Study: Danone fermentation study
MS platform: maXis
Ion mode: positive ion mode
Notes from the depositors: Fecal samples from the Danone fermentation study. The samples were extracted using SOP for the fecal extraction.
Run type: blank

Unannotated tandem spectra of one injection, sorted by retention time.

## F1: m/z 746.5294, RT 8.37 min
746.5352  5, 744.8467  100, 743.5245  9, 409.7711  4, 244.1674  5, 233.1712  4, 215.1469  5, 175.1368  7, 117.0911  7

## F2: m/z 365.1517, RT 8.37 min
363.2502  37, 363.1761  7, 362.2533  12, 346.7697  11, 326.8019  9, 307.2638  9, 283.1833  8, 252.8765  10, 236.8583  7, 229.0798  7, 226.9541  100, 202.8990  10, 202.1567  8, 184.8896  26, 158.9644  88, 90.9773  42, 82.0265  7

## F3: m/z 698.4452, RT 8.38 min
698.4555  100, 696.6459  5, 696.4929  21, 696.3528  4, 695.9868  8, 681.1873  5, 669.4336  8, 550.9318  6, 446.8110  6, 430.9102  17, 394.6580  6, 362.9142  7, 362.8395  7, 337.0995  9, 287.1895  7, 226.9496  25, 214.1357  6, 200.1226  6, 159.1377  4, 158.9624  6, 90.9745  5, 87.0443  15

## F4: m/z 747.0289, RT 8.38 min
745.5156  98, 745.1820  100, 744.8452  70, 744.7828  6, 744.4927  4, 743.1934  5, 200.9512  4, 117.0912  5

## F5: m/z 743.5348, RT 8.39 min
743.5289  100, 738.1722  54, 737.5031  48, 622.4140  40, 621.4186  51, 563.3845  73, 554.3799  37, 506.3306  39, 503.3182  54, 438.2803  43, 409.2692  74, 389.2679  66, 351.2305  47, 331.2107  46, 286.8610  64, 273.1830  41, 206.1402  45, 184.8886  70, 175.1290  43, 117.0913  54, 99.0789  62, 90.9770  37

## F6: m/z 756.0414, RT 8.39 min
756.0401  53, 754.5331  91, 754.0250  42, 720.4734  32, 669.4308  37, 650.6693  44, 624.8524  35, 548.8124  34, 447.2892  30, 387.2383  34, 365.1303  50, 321.6955  32, 302.2103  44, 233.1787  44, 226.9521  57, 216.9253  31, 215.1378  63, 186.1353  31, 175.1331  100, 159.9653  32, 117.0917  65, 81.0314  58

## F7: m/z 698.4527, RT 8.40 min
698.4514  100, 696.6436  2, 696.4774  6, 695.9680  13, 695.9162  2, 676.4608  3, 675.9686  2, 675.4474  1, 652.9578  2, 652.4507  2, 566.8824  2, 458.2971  2, 430.8963  2, 362.9241  2, 342.7423  2, 337.1029  3, 287.1833  2, 287.0240  2, 258.1535  2, 226.9467  3, 203.1209  2, 87.0436  7

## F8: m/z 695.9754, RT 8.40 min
693.4741  36, 692.4818  31, 691.9434  23, 676.9676  39, 676.4604  55, 675.9453  34, 675.4587  21, 556.8367  19, 502.8165  19, 496.2278  20, 480.7755  20, 449.7260  20, 421.9077  19, 420.8851  44, 337.1036  41, 261.1432  21, 226.9515  100, 218.9229  27, 216.9182  52, 184.8891  39, 175.1315  34, 87.0436  29

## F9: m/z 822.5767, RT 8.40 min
822.5692  100, 820.9949  10, 820.9448  13, 820.9062  11, 819.5561  10, 778.0380  10, 617.0472  10, 601.4238  12, 581.9509  11, 578.5192  18, 496.3283  20, 429.2704  11, 350.8384  15, 346.7904  17, 325.2182  15, 292.9496  11, 228.9481  11, 226.9537  29, 209.0966  11, 184.8977  13, 163.0029  10, 99.0795  17

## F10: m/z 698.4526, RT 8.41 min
698.4551  100, 696.4774  8, 695.9760  12, 695.8350  1, 676.4464  1, 675.9477  2, 675.4486  2, 538.4397  1, 505.8595  1, 498.8931  1, 432.2810  1, 430.9125  3, 338.1040  1, 311.3013  1, 258.1608  1, 229.1313  3, 226.9513  4, 200.1233  2, 184.8882  1, 158.9599  2, 87.0443  8, 81.0321  1

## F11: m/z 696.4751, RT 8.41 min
696.4727  92, 676.4498  20, 675.9544  33, 675.4510  31, 648.4323  20, 646.4233  17, 631.3982  20, 556.8624  24, 497.7756  16, 417.2463  21, 337.1042  30, 258.1597  17, 238.1590  15, 229.1451  15, 226.9487  40, 216.9275  43, 200.1127  15, 158.9635  51, 145.0843  22, 87.0445  100

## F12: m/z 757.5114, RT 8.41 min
757.5180  100, 755.4199  2, 755.0391  3, 754.5321  1, 742.8912  2, 698.9548  1, 644.4072  2, 621.4064  2, 562.3640  1, 556.8760  2, 445.2827  1, 365.1307  2, 363.9218  2, 291.2159  2, 226.9446  2, 186.1214  1, 175.1353  2, 158.9654  3, 128.9523  2, 117.0875  2, 105.9820  1, 79.0618  1

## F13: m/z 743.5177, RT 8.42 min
743.5200  100, 737.5061  47, 729.6232  33, 679.4634  44, 641.9149  31, 505.3358  70, 496.3277  44, 409.2602  34, 389.2498  35, 383.2678  28, 344.9004  34, 329.1909  30, 286.8574  36, 244.1617  29, 226.9626  32, 206.1348  29, 200.9501  44, 175.1285  42, 157.1216  45, 117.0909  43, 87.0409  28, 81.0311  29

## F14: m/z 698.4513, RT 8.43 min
698.4525  100, 696.4724  7, 695.9731  14, 675.9515  3, 675.4390  3, 430.9155  1, 362.9149  1, 357.1980  1, 341.1841  1, 338.1098  1, 337.1039  2, 319.2156  1, 316.2079  1, 313.1889  1, 311.3061  1, 287.1914  2, 258.1654  1, 226.9528  5, 203.1292  1, 200.1239  3, 87.0448  5, 81.0320  2

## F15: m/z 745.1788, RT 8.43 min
745.1790  100, 743.5156  7, 743.2090  4, 742.4944  5, 737.4984  4, 679.4666  4, 563.3844  4, 505.3372  4, 487.3314  2, 467.3164  2, 447.2969  3, 409.7702  3, 404.9230  3, 389.2581  4, 380.7417  2, 344.9025  2, 273.1809  2, 233.1756  3, 200.9549  7, 175.1356  3, 117.0911  4, 101.0957  2

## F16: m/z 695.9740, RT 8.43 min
695.9756  100, 693.4988  11, 693.4537  10, 675.9606  11, 675.4489  26, 668.1505  8, 646.9355  10, 646.4146  11, 626.3911  8, 579.1714  11, 488.8103  8, 429.2852  7, 256.1255  14, 229.1392  8, 226.9494  30, 216.9202  16, 200.1228  16, 184.8851  10, 158.9618  9, 145.0857  11, 107.9698  7, 87.0450  54

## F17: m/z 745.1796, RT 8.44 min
745.1808  100, 743.5280  13, 743.2009  6, 742.9930  3, 742.4972  7, 737.4963  3, 661.4611  2, 495.3280  2, 447.2912  2, 409.7693  2, 387.2371  2, 364.2586  2, 337.1039  3, 305.8717  3, 291.2165  2, 286.8593  2, 244.1641  3, 226.9490  4, 215.1438  3, 200.9510  2, 117.0922  3, 87.0465  2

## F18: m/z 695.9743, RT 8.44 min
695.9690  100, 692.4672  15, 690.5072  16, 675.9516  51, 675.4399  27, 674.7044  15, 557.8518  15, 488.7804  15, 420.8803  17, 374.2502  20, 362.9178  15, 352.8064  23, 337.0993  21, 322.2805  15, 287.1819  17, 252.8798  20, 244.9993  16, 229.1422  27, 226.9520  34, 200.1188  35, 117.0923  22, 87.0436  53

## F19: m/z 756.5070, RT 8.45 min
756.5112  100, 754.4918  9, 753.5309  6, 752.8871  6, 724.2502  5, 719.9462  6, 626.3944  9, 625.0250  8, 624.7333  5, 481.2946  8, 404.9205  5, 361.2890  5, 358.9717  6, 330.2180  5, 325.2205  6, 256.9656  6, 226.9513  16, 216.9207  7, 184.8914  11, 184.0763  10, 101.0651  7, 90.9771  7

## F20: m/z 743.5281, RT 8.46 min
741.9984  43, 737.5059  51, 735.1606  41, 679.4622  89, 621.4261  46, 612.9333  40, 447.2947  62, 418.7815  43, 383.2625  52, 337.1066  68, 331.2253  45, 244.1633  53, 226.9509  56, 186.1182  42, 184.8865  41, 175.1315  56, 157.1222  58, 117.0900  58, 115.0752  100, 101.0954  42, 99.0815  41

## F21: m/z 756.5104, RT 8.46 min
756.5117  100, 754.1629  9, 753.4921  7, 753.2989  7, 735.5163  9, 600.6302  8, 599.7698  7, 525.5640  6, 505.3935  7, 488.8690  7, 475.3208  9, 406.7516  7, 365.1452  11, 345.0913  7, 337.1099  13, 242.9248  7, 226.9508  13, 214.1389  6, 184.8883  7, 184.1129  7, 173.0844  8, 128.9520  8

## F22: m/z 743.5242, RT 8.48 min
743.5305  100, 741.9910  57, 741.2006  40, 737.4861  41, 719.4869  36, 679.4702  90, 621.4250  40, 563.3738  52, 496.3257  36, 495.3270  45, 467.3129  34, 466.3015  36, 447.2932  36, 438.7865  38, 438.2876  55, 389.2513  41, 286.8683  36, 247.8314  40, 226.9500  39, 157.1024  39, 99.0793  72, 81.0309  51

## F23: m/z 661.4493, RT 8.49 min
661.4531  100, 495.8944  7, 467.3260  6, 430.9715  5, 430.9163  5, 394.7985  5, 365.1391  7, 362.8819  5, 346.7927  6, 338.1110  5, 337.0856  5, 327.0747  6, 320.8613  10, 264.1840  7, 255.1570  5, 226.9518  5, 200.1293  5, 186.1216  6, 184.8899  16, 158.9735  9, 99.0777  5, 90.9753  7

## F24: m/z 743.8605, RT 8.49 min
743.8594  64, 742.0027  100, 741.4922  55, 738.5055  47, 677.4429  34, 621.4231  39, 618.5117  42, 563.3718  40, 525.3611  53, 505.3168  37, 496.3330  49, 447.2956  71, 421.9493  40, 389.2540  47, 371.2580  51, 363.9129  35, 344.9018  51, 286.8756  38, 244.1626  58, 233.1713  50, 157.1202  38, 115.0719  40

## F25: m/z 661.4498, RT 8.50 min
661.4528  100, 658.9833  4, 618.8475  5, 582.1781  5, 574.8904  3, 498.9028  4, 472.3262  4, 380.2539  4, 337.1194  6, 320.8632  7, 291.2402  4, 264.1818  4, 252.8725  13, 226.9531  5, 216.1663  4, 184.8883  13, 181.0061  4, 175.0281  4, 158.9606  8, 140.0704  4, 90.9823  5, 87.0457  4

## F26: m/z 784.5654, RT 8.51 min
784.5730  100, 782.1615  20, 780.5189  18, 779.9961  18, 775.5448  20, 745.1896  18, 737.5051  29, 612.7884  17, 563.3823  25, 444.8921  18, 346.7875  19, 331.2208  23, 283.1527  18, 273.1891  34, 252.8683  17, 226.9622  28, 184.8851  30, 184.0675  24, 182.1257  18, 158.9631  19, 128.9564  25, 117.0899  36

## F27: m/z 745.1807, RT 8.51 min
745.1797  100, 743.5175  8, 743.2006  6, 742.9973  5, 742.4932  8, 741.9919  6, 741.4883  4, 738.5105  2, 737.5017  2, 621.4067  1, 554.3755  1, 525.3514  2, 505.3298  2, 496.3227  2, 438.2861  2, 305.8696  2, 267.1736  3, 247.8333  2, 228.8190  1, 226.9502  1, 117.0914  2, 87.0460  2

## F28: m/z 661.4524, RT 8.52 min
661.4515  100, 659.4670  3, 658.9748  2, 650.4545  3, 622.3198  2, 614.7559  2, 557.0487  3, 417.2449  2, 388.8442  3, 361.1356  2, 336.9317  2, 327.0901  2, 253.8724  2, 252.8711  6, 235.1677  3, 226.9516  4, 206.1370  6, 200.9466  3, 184.8862  7, 158.9642  2, 120.9867  2, 117.0907  2

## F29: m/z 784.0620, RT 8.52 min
779.4769  36, 744.8361  60, 742.8083  40, 724.4589  36, 660.4840  42, 477.0451  37, 447.2976  36, 404.7498  38, 387.0139  36, 371.2370  40, 366.8235  36, 335.2178  38, 331.2410  56, 313.2052  37, 255.1558  43, 233.1842  40, 226.9446  100, 175.1326  76, 166.0891  41, 117.0918  70, 115.0672  34, 77.0611  34

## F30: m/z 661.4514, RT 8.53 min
661.4514  100, 659.4641  3, 658.9734  4, 652.7953  1, 650.9660  1, 613.4565  1, 456.8369  2, 371.2405  1, 362.9201  2, 320.8643  2, 293.6997  2, 252.8777  2, 235.1637  3, 227.9582  1, 226.9502  2, 218.9174  2, 216.9057  1, 206.1249  2, 158.9625  4, 117.0911  1, 115.0773  2, 96.9240  1

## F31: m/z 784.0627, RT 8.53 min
784.0668  100, 782.5229  28, 780.5274  37, 766.5670  32, 706.0810  30, 645.2628  31, 620.8834  25, 545.3666  43, 429.2764  27, 389.2516  32, 365.1482  25, 362.9319  34, 320.8637  52, 302.2137  36, 291.2214  25, 273.1815  43, 273.1561  25, 226.9545  36, 184.8868  25, 175.1306  30, 158.9654  46, 117.0925  80

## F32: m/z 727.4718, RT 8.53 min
727.4720  100, 725.8292  4, 725.4978  6, 724.9905  10, 705.4755  4, 704.4718  5, 515.3092  4, 427.2899  4, 352.9053  3, 337.0991  3, 320.8623  7, 252.8784  7, 229.0882  3, 226.9523  4, 195.8121  3, 195.1445  4, 185.1212  4, 184.8864  4, 175.1340  5, 117.0937  8, 108.0850  3, 87.0441  13

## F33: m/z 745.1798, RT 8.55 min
745.1790  100, 743.5288  8, 743.1966  5, 742.9924  3, 742.5015  5, 741.9942  6, 741.4765  6, 738.1867  2, 737.5095  2, 679.4629  2, 563.3774  2, 554.3770  3, 525.3527  2, 505.3419  2, 503.3139  2, 467.3142  2, 438.2899  2, 389.2429  3, 380.2463  5, 325.8912  2, 325.2225  3, 117.0904  2

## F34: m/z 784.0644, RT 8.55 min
784.0624  100, 776.2520  22, 775.5410  33, 764.8383  18, 720.6155  17, 611.2697  17, 604.4241  16, 563.3802  30, 500.8963  18, 447.2960  18, 429.2865  19, 394.8817  20, 347.8395  17, 338.2793  16, 273.1873  30, 226.9533  32, 215.1387  20, 184.8909  31, 175.1342  63, 155.1942  18, 128.9543  17, 117.0930  26

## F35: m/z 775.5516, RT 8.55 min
771.5255  15, 658.8200  12, 572.8352  11, 502.3400  14, 430.9312  11, 415.2779  12, 349.2525  14, 331.2094  23, 302.2139  31, 291.2139  14, 282.9948  13, 273.1909  20, 244.1694  17, 233.1700  11, 216.9230  24, 186.1252  19, 184.8912  13, 175.1304  18, 158.9619  11, 117.0905  100, 115.0698  13, 81.0301  35

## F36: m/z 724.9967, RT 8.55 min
724.9914  100, 722.9098  17, 722.4731  20, 705.4584  20, 704.9667  32, 704.4710  66, 686.4464  21, 685.4370  18, 675.4535  34, 337.0949  20, 329.2480  20, 288.1874  20, 272.1802  18, 258.1766  20, 226.9326  18, 216.9189  26, 203.1252  20, 184.8871  20, 175.1300  33, 117.0919  34, 115.0764  32, 87.0446  57

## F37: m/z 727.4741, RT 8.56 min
727.4736  100, 725.8439  3, 725.4958  14, 725.1545  1, 724.9952  13, 705.4637  2, 704.9752  4, 704.4867  1, 698.4379  1, 681.4540  2, 646.4285  1, 592.8071  1, 591.3606  1, 389.2383  1, 337.1056  2, 252.8753  2, 229.1445  2, 226.9481  2, 216.9236  2, 215.1520  2, 200.1190  2, 87.0435  4

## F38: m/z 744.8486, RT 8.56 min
744.8441  100, 743.1891  6, 742.4975  6, 741.9875  7, 741.4864  11, 738.5021  3, 737.5037  6, 621.4104  5, 496.3273  4, 487.3199  3, 468.3015  2, 467.3146  3, 447.2882  2, 438.7940  3, 409.7792  2, 389.2506  2, 363.9098  2, 305.8634  3, 267.1783  2, 226.9554  3, 99.0819  2, 87.0455  3

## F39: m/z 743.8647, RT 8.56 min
743.8610  29, 741.9921  100, 741.4883  80, 738.5134  23, 737.5073  29, 680.4600  29, 679.4577  20, 621.4183  21, 563.3922  24, 525.3535  20, 496.3263  20, 447.2923  22, 438.2948  41, 436.1503  22, 429.2800  20, 422.3145  21, 409.2564  20, 389.2521  38, 186.1258  22, 128.9553  19, 101.0969  19, 99.0798  37

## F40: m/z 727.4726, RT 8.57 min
727.4750  100, 725.5016  11, 724.9985  10, 724.5092  1, 704.9767  1, 704.4718  3, 686.4409  1, 675.4496  1, 524.8389  1, 337.1060  3, 313.2011  1, 287.1789  1, 258.1619  1, 233.1710  1, 226.9526  1, 215.1546  1, 203.1280  2, 200.9424  1, 200.1202  2, 175.1318  1, 117.0938  3, 87.0424  6

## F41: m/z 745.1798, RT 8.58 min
745.1801  100, 743.5184  6, 743.1870  6, 742.9859  2, 742.4878  5, 741.9988  6, 741.4848  5, 737.4994  2, 679.4769  3, 621.4290  2, 603.4095  2, 583.3936  3, 563.3896  2, 554.3630  3, 545.3502  2, 487.3266  2, 467.3222  4, 389.2466  2, 306.2137  2, 305.8755  2, 186.1221  2, 117.0931  2

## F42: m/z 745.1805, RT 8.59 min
745.1817  100, 743.5235  9, 743.1949  7, 742.9850  1, 742.4848  2, 741.9904  2, 741.4857  2, 737.5037  2, 621.4233  1, 525.3604  1, 447.2909  3, 438.7909  1, 389.2487  2, 363.9250  1, 325.2200  1, 313.1934  1, 305.8743  2, 286.8588  2, 226.9400  1, 117.0896  2, 99.0808  2, 87.0449  1

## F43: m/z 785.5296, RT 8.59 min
785.5300  100, 783.8777  5, 783.5317  8, 783.0503  11, 782.8612  9, 781.6246  6, 764.1816  14, 760.7922  8, 756.5154  9, 747.0491  5, 744.8440  10, 601.7545  6, 583.8749  7, 381.9825  5, 365.1375  25, 320.8649  7, 291.1926  8, 226.9501  16, 200.9569  13, 184.8919  17, 158.9676  7, 87.0423  7

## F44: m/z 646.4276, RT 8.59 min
646.4258  100, 644.4204  4, 644.1344  7, 643.9467  9, 643.6194  4, 603.8973  4, 512.9807  4, 458.3350  5, 428.8624  4, 338.0968  5, 337.1056  32, 320.8614  6, 310.8308  5, 270.2784  4, 242.8452  7, 233.1812  4, 226.9444  4, 215.0476  4, 206.1455  4, 181.1159  4, 168.0074  4, 81.0300  5

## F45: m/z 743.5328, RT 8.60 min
741.9904  100, 741.4953  63, 737.4975  58, 679.4692  35, 661.4559  22, 563.3793  34, 525.3575  23, 505.3299  28, 503.3230  24, 467.3096  53, 447.2968  58, 438.7945  39, 402.9477  20, 389.2556  28, 380.2456  29, 363.9100  28, 344.8899  28, 247.8307  25, 186.1214  25, 175.1333  47, 157.1042  36, 99.0815  27

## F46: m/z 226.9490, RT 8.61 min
211.0951  5, 167.1796  5, 167.1492  6, 158.9641  18, 158.0001  7, 125.0625  5, 115.0723  5, 90.9768  100

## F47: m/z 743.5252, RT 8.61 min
743.5253  100, 741.9921  23, 679.4458  28, 621.4201  23, 563.3808  21, 525.8539  23, 525.3531  35, 505.3349  26, 496.3232  23, 467.3035  20, 447.2915  26, 363.9164  18, 325.2223  29, 273.1773  23, 247.8301  19, 235.1598  17, 233.1763  19, 226.9519  24, 186.1251  17, 184.8876  21, 175.1363  23, 117.0909  19

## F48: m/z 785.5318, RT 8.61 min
785.5369  100, 783.5323  24, 779.5635  11, 765.1995  8, 757.5298  7, 745.1858  10, 734.4625  9, 733.9876  11, 720.2239  14, 503.3210  7, 402.7492  8, 395.3849  9, 389.2675  8, 365.1428  13, 337.1056  12, 226.9512  26, 226.8811  8, 216.9281  8, 184.8930  14, 175.1319  8, 158.9657  19, 87.0450  7

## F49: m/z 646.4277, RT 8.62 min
646.4297  100, 644.7494  3, 644.4517  8, 643.9562  10, 643.1443  3, 624.9333  3, 623.4272  4, 611.4210  3, 564.8869  2, 555.6852  2, 399.2631  3, 362.9085  2, 337.1046  19, 336.9832  2, 243.9373  3, 242.8438  2, 226.9538  13, 203.0640  3, 184.8918  5, 157.1189  4, 90.9761  3, 87.0435  5

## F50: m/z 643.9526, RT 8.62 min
643.9441  41, 642.4157  21, 641.9332  19, 641.4842  18, 641.4152  70, 640.9104  50, 640.4154  100, 623.4127  15, 618.9244  17, 611.4062  30, 570.0496  20, 543.3453  19, 421.2719  18, 383.2708  19, 337.1069  16, 336.9297  21, 286.8244  17, 226.9637  27, 200.9501  21, 176.0733  19, 135.0002  17, 107.9628  15

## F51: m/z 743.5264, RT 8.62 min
743.5200  77, 742.0031  59, 741.4762  82, 737.5012  100, 679.4615  93, 621.4268  42, 563.3807  80, 554.8947  43, 525.8551  71, 505.3255  54, 496.3290  90, 467.3132  76, 438.2892  66, 409.2712  88, 409.2430  50, 389.2490  50, 380.2516  46, 363.9213  56, 331.2161  51, 226.9498  65, 117.0891  40, 99.0812  64

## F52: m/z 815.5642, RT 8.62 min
815.5615  100, 813.5939  15, 787.0339  10, 786.5474  17, 737.5144  14, 728.4803  12, 727.4729  13, 696.5053  12, 670.4482  14, 554.3597  17, 504.3465  9, 477.0202  9, 438.2848  12, 380.2507  12, 344.9004  10, 337.1167  13, 305.8731  18, 286.8115  9, 226.9485  22, 184.0779  12, 87.0437  9, 81.0315  9

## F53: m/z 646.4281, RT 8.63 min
646.4266  100, 644.4324  3, 643.9547  9, 643.6104  3, 625.9214  2, 625.5035  2, 625.4086  2, 623.4207  2, 602.2216  4, 594.9069  3, 478.6711  3, 392.9816  2, 372.2401  2, 337.1022  12, 337.0583  2, 311.9356  2, 311.1959  3, 252.8752  3, 216.9237  2, 184.8888  10, 177.1224  4, 158.1237  2

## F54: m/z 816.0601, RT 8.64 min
816.0656  100, 814.5388  31, 813.5680  11, 806.3459  7, 786.5526  6, 786.0402  10, 745.5148  13, 599.7308  8, 487.3179  7, 389.2504  8, 351.7282  7, 331.2097  8, 320.8698  10, 312.3763  6, 312.2175  8, 302.2030  6, 273.1909  13, 252.8671  7, 233.1298  8, 226.9557  18, 182.8897  8, 158.9640  10

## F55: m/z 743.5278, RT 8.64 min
743.5268  100, 741.9929  43, 741.4834  42, 737.8699  32, 737.5020  40, 679.4546  33, 525.3552  44, 505.3378  71, 496.3296  33, 467.3040  42, 447.2888  81, 438.2933  32, 389.2613  45, 331.2164  46, 306.2091  36, 305.8708  37, 247.8311  48, 233.1753  42, 226.9498  38, 215.1493  34, 175.1342  39, 157.1242  41

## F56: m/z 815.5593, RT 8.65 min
815.5611  100, 813.5749  5, 813.0872  11, 812.5627  3, 811.5903  3, 788.9857  4, 787.0424  3, 786.5220  5, 683.8131  3, 612.9314  3, 496.3330  4, 337.1160  3, 337.0955  4, 311.8777  3, 247.8338  4, 226.9485  7, 216.9187  3, 201.9454  3, 184.8888  3, 158.9678  5, 140.0671  3, 117.0904  5

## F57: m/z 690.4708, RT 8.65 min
690.4714  100, 688.4991  13, 687.9814  8, 687.5145  8, 687.4716  7, 687.1204  10, 686.7769  9, 670.4504  10, 604.9672  9, 465.3459  6, 464.7255  8, 459.0227  6, 412.8820  8, 379.9219  7, 274.2184  8, 264.1834  8, 252.8825  7, 226.9515  7, 216.9218  15, 184.8921  18, 140.0682  7, 87.0441  22

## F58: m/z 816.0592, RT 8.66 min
816.0634  100, 814.5530  7, 814.0854  3, 813.5856  4, 813.0856  7, 812.0754  2, 805.0918  3, 787.0397  2, 786.5342  3, 554.3752  2, 496.3313  4, 438.2856  2, 389.2473  2, 313.1974  2, 226.9511  4, 215.1419  3, 161.0223  2, 158.9657  2, 128.9516  2, 117.0894  3, 101.0976  3, 90.9761  2

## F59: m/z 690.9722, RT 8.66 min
690.9801  100, 689.4014  13, 688.5068  10, 688.0346  8, 674.5145  6, 646.9154  7, 643.4462  5, 611.9362  8, 524.8030  5, 520.8254  7, 505.6791  5, 488.8660  7, 442.9068  6, 420.8709  9, 329.1920  5, 307.1819  6, 261.2219  6, 252.8772  7, 239.1316  5, 226.9482  17, 216.9269  6, 206.1471  7

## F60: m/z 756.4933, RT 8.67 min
756.4976  100, 754.8519  11, 754.5032  17, 754.1821  8, 754.0054  12, 753.5367  6, 733.9808  9, 733.4914  15, 698.4835  6, 694.5817  5, 423.2451  5, 420.8764  5, 379.2233  5, 352.8039  7, 338.1058  8, 337.1045  44, 334.8869  5, 283.1543  5, 258.1703  5, 226.9499  5, 90.9752  8, 87.0451  14

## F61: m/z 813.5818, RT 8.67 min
813.5892  100, 811.0230  38, 810.5233  69, 737.5552  40, 728.0193  38, 727.4862  41, 655.9396  38, 554.8721  58, 525.3649  49, 383.2585  66, 380.7462  42, 371.2339  36, 331.2190  55, 313.2181  46, 312.8014  44, 312.1700  39, 284.8162  47, 242.8481  40, 226.9526  85, 200.9507  66, 177.0179  36, 174.9535  41

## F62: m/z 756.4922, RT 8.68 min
756.4971  100, 754.8452  5, 754.7930  4, 754.5198  17, 754.4424  3, 754.1738  9, 754.0100  16, 753.5078  3, 753.0168  3, 741.7172  4, 733.9941  5, 733.4837  5, 338.1040  9, 337.1039  42, 226.9499  4, 216.9217  3, 203.1266  6, 158.9636  4, 129.9859  3, 117.0885  4, 87.0425  7, 81.0319  4

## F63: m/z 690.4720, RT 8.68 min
690.4738  100, 687.4315  5, 679.4814  3, 670.4752  4, 651.0394  3, 640.4374  3, 556.8623  4, 420.8949  3, 395.2576  2, 364.2889  3, 353.2348  3, 352.8003  4, 346.7930  4, 264.1738  3, 235.1603  4, 226.9517  4, 206.1411  3, 200.8486  2, 175.0446  3, 157.1206  6, 90.9765  3, 87.0460  7
